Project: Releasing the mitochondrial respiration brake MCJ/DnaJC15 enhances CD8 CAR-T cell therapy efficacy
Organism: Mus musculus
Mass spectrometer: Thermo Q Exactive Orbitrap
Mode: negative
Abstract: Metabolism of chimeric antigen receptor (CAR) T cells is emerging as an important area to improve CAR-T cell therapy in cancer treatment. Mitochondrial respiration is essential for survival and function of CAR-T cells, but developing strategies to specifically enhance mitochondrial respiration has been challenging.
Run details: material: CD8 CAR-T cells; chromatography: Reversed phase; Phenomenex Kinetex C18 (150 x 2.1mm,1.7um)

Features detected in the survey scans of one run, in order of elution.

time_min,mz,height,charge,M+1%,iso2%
3.31,401.945,3.3e5,1,31,31
3.31,153.869,1.3e5,-,-,-
3.31,702.597,8.6e4,-,-,-
3.31,249.078,7.9e4,-,-,-
3.31,165.041,7.1e4,-,-,-
3.31,345.168,6.4e4,-,-,-
3.31,652.383,5.6e4,-,-,-
3.31,537.394,5.6e4,-,-,-
3.31,611.384,5.4e4,-,-,-
3.32,162.914,8.7e4,-,-,-
3.32,297.280,5.4e4,-,-,-
3.32,366.217,5.3e4,-,-,-
3.32,132.900,4.2e5,-,-,-
3.32,119.947,9.3e4,-,-,-
3.32,138.890,9.0e4,-,-,-
3.32,229.067,8.8e4,-,-,-
3.32,175.080,7.4e4,-,-,-
3.32,585.360,6.0e4,-,-,-
3.32,404.328,5.9e4,-,-,-
3.32,75.009,5.7e4,-,-,-
3.32,398.258,5.6e4,-,-,-
3.32,669.299,5.5e4,-,-,-
3.32,349.091,5.4e4,-,-,-
3.33,156.945,3.1e5,-,-,-
3.33,535.413,1.4e5,-,-,-
3.33,588.342,9.7e4,-,-,-
3.33,403.289,9.3e4,-,-,-
3.33,97.328,8.5e4,-,-,-
3.33,299.149,7.1e4,-,-,-
3.33,99.045,6.6e4,-,-,-
3.33,582.378,6.4e4,-,-,-
3.33,276.054,6.1e4,-,-,-
3.33,313.079,6.0e4,-,-,-
3.33,199.170,5.8e4,-,-,-
3.33,164.035,5.6e4,-,-,-
3.33,163.040,5.5e4,-,-,-
3.33,513.355,1.6e5,1,34,-
3.33,589.336,1.4e5,1,36,-
3.33,222.125,1.1e5,-,-,-
3.33,306.197,7.8e4,-,-,-
